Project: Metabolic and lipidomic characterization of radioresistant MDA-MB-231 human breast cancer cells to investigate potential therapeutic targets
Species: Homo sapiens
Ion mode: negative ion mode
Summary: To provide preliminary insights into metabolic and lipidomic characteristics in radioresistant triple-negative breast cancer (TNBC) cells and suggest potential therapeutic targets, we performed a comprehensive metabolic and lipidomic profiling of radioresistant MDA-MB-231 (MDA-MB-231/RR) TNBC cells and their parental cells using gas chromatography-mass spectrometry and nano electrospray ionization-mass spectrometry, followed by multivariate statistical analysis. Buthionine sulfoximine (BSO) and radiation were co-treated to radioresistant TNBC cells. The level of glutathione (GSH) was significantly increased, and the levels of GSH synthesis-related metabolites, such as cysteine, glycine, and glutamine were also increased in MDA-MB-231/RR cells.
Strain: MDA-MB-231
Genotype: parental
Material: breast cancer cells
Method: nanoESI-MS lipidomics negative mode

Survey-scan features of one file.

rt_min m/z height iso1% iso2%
1.40 766.6 2.1e3 78 -
1.40 626.3 2.9e3 - -
1.40 844.5 2.6e3 - -
1.40 832.1 2.5e3 - -
1.40 820.4 2.5e3 - -
1.40 581.4 2.2e3 - -
1.40 630.0 2.2e3 - -
1.40 802.5 2.1e3 - -
1.40 838.0 2.1e3 - -
1.40 566.7 4.1e3 - -
1.40 864.6 3.1e3 - -
1.40 1067.3 2.4e3 - -
1.41 761.2 4.4e3 - -
1.41 538.6 4.3e3 - -
1.41 809.5 3.7e3 - -
1.41 508.2 2.9e3 - -
1.41 835.6 5.3e3 - -
1.41 510.2 3.2e3 - -
1.41 812.3 2.5e3 - -
1.41 552.6 2.2e3 - -
1.41 621.2 2.2e3 - -
1.41 1062.7 2.1e3 97 -
1.41 757.2 2.1e3 - -
1.41 523.1 2.1e3 - -
1.41 759.7 5.1e3 - -
1.41 560.3 4.4e3 - -
1.41 551.2 3.3e3 - -
1.41 634.2 2.4e3 - -
1.41 619.0 2.1e3 - -
1.41 616.0 5.5e3 - -
1.41 886.6 4.9e3 - -
1.41 595.4 4.6e3 - -
1.41 617.9 2.9e3 - -
1.41 805.4 2.8e3 - -
1.41 630.2 2.4e3 - -
1.41 816.4 2.3e3 - -
1.41 749.6 2.3e3 - -
1.41 837.5 2.2e3 - -
1.41 632.6 2.2e3 - -
1.41 807.7 4.9e3 - -
1.41 567.5 3.1e3 - -
1.41 512.1 2.7e3 - -
1.41 1065.3 2.3e3 - -
1.41 744.7 2.1e3 - -
1.42 759.4 3.8e3 - -
1.42 832.3 3.1e3 75 -
1.42 1038.4 2.9e3 - -
1.42 634.4 2.5e3 - -
1.42 838.6 2.4e3 - -
1.42 792.3 2.3e3 - -
1.42 887.1 2.3e3 - -
1.42 859.7 2.1e3 - -
1.42 789.4 5.0e3 - -
1.42 718.6 3.9e3 - -
1.42 576.4 3.8e3 - -
1.42 606.7 3.3e3 - -
1.42 511.4 3.3e3 - -
1.42 1067.7 3.0e3 83 -
1.42 1040.9 2.4e3 - -
1.42 1060.5 2.4e3 - -
1.42 642.1 2.1e3 - -
1.42 622.3 2.1e3 - -
1.42 759.4 5.5e3 - -
1.42 607.7 3.4e3 - -
1.42 784.1 3.3e3 - -
1.42 624.0 2.4e3 - -
1.42 813.4 2.3e3 - -
1.42 1035.6 2.2e3 - -
1.42 722.6 2.2e3 - -
1.42 578.0 5.2e3 - -
1.42 508.4 2.9e3 - -
1.43 535.7 4.7e3 - -
1.43 747.7 4.6e3 - -
1.43 748.6 4.3e3 - -
1.43 609.8 4.1e3 - -
1.43 886.1 3.7e3 - -
1.43 783.8 3.7e3 - -
1.43 810.1 3.3e3 - -
1.43 624.3 3.1e3 - -
1.43 1040.5 2.9e3 - -
1.43 778.6 2.4e3 - -
1.43 776.9 2.2e3 - -
1.43 641.1 2.1e3 - -
1.43 1061.7 2.1e3 - -
1.43 539.2 4.9e3 - -
1.43 567.1 4.3e3 - -
1.43 512.3 2.3e3 - -
1.43 640.5 2.2e3 - -
1.43 623.3 2.1e3 - -
1.43 598.2 2.7e3 - -
1.43 734.0 2.5e3 - -
1.43 836.1 2.3e3 - -
1.43 568.4 4.3e3 - -
1.43 591.3 2.8e3 - -
1.43 641.3 2.3e3 - -
1.43 791.4 2.2e3 - -
1.43 537.9 4.3e3 - -
1.43 861.6 3.7e3 - -
1.43 534.3 3.5e3 - -
1.43 592.6 3.1e3 - -
1.43 633.1 2.6e3 - -
1.43 600.3 2.5e3 - -
1.43 716.7 2.3e3 - -
1.43 637.0 2.3e3 - -
1.44 808.2 5.0e3 - -
1.44 587.7 4.0e3 - -
1.44 556.5 3.1e3 - -
1.44 810.1 3.0e3 - -
1.44 1066.3 2.7e3 - -
1.44 805.5 2.6e3 - -
1.44 593.3 4.4e3 - -
1.44 818.7 3.2e3 - -
1.44 575.6 2.9e3 - -
1.44 600.9 2.5e3 - -
1.44 484.3 2.2e3 - -
1.44 911.6 2.2e3 - -
1.44 751.5 2.1e3 - -
1.44 577.8 3.2e3 - -
1.44 579.1 3.0e3 - -
1.44 577.1 2.9e3 - -
1.44 1014.5 2.9e3 - -
1.44 746.6 2.8e3 - -
1.44 1067.9 2.4e3 - -
1.44 812.5 2.0e3 - -
1.44 580.3 4.4e3 - -
1.44 889.7 3.0e3 56 -
1.44 733.3 2.4e3 - -
1.44 805.2 2.4e3 - -
1.44 1012.7 2.2e3 - -
1.44 583.6 4.5e3 - -
1.44 590.3 4.1e3 - -
1.44 833.8 3.1e3 - -
1.45 597.3 4.1e3 - -
1.45 719.7 3.0e3 - -
1.45 632.2 2.9e3 - -
1.45 766.5 2.4e3 - -
1.45 873.6 2.2e3 - -
1.45 588.0 4.5e3 - -
1.45 758.2 4.3e3 - -
1.45 836.5 4.1e3 63 -
1.45 759.3 3.5e3 - -
1.45 834.5 3.3e3 - -
1.45 540.1 3.2e3 - -
1.45 1044.8 2.7e3 - -
1.45 1066.3 2.6e3 - -
1.45 776.7 2.3e3 - -
1.45 610.6 4.7e3 - -
1.45 808.6 4.4e3 - -
1.45 551.1 3.6e3 - -
1.45 862.7 3.1e3 - -
1.45 750.7 3.1e3 - -
1.45 792.4 2.2e3 - -
1.45 761.3 5.5e3 41 -
1.45 582.6 5.3e3 - -
1.45 608.5 5.1e3 - -
1.45 718.6 4.4e3 - -
1.45 537.9 4.2e3 - -
1.45 508.6 3.8e3 - -
1.45 785.0 3.7e3 - -
1.45 618.2 3.3e3 - -
1.45 864.6 3.2e3 - -
1.45 632.1 3.1e3 - -
1.45 766.7 2.8e3 78 -
1.45 749.6 2.3e3 - -
1.46 594.8 4.1e3 - -
1.46 613.9 3.6e3 - -
1.46 776.6 3.1e3 - -
1.46 626.3 2.7e3 - -
1.46 552.5 2.7e3 - -
1.46 599.4 2.5e3 - -
1.46 642.1 2.2e3 - -
1.46 887.9 4.8e3 78 -
1.46 534.3 4.2e3 - -
1.46 809.2 3.4e3 - -
1.46 804.4 2.8e3 - -
1.46 533.9 2.5e3 - -
1.46 612.4 4.6e3 - -
1.46 722.5 2.6e3 - -
1.46 783.5 2.5e3 - -
1.46 890.6 2.5e3 - -
1.46 1039.2 2.1e3 - -
1.46 569.5 2.3e3 - -
1.46 884.5 2.1e3 - -
1.46 590.1 5.1e3 - -
1.46 576.1 4.0e3 - -
1.46 790.7 3.4e3 - -
1.46 806.7 3.1e3 - -
1.46 885.0 3.0e3 - -
1.46 1064.8 2.4e3 - -
1.46 548.7 2.3e3 - -
1.46 842.7 2.2e3 - -
1.46 811.1 2.1e3 - -
1.47 863.7 4.8e3 - -
1.47 609.3 4.7e3 - -
1.47 592.2 4.2e3 - -
1.47 556.9 4.1e3 - -
1.47 862.7 3.0e3 - -
1.47 597.0 2.9e3 - -
1.47 509.6 2.6e3 - -
1.47 635.7 2.3e3 - -
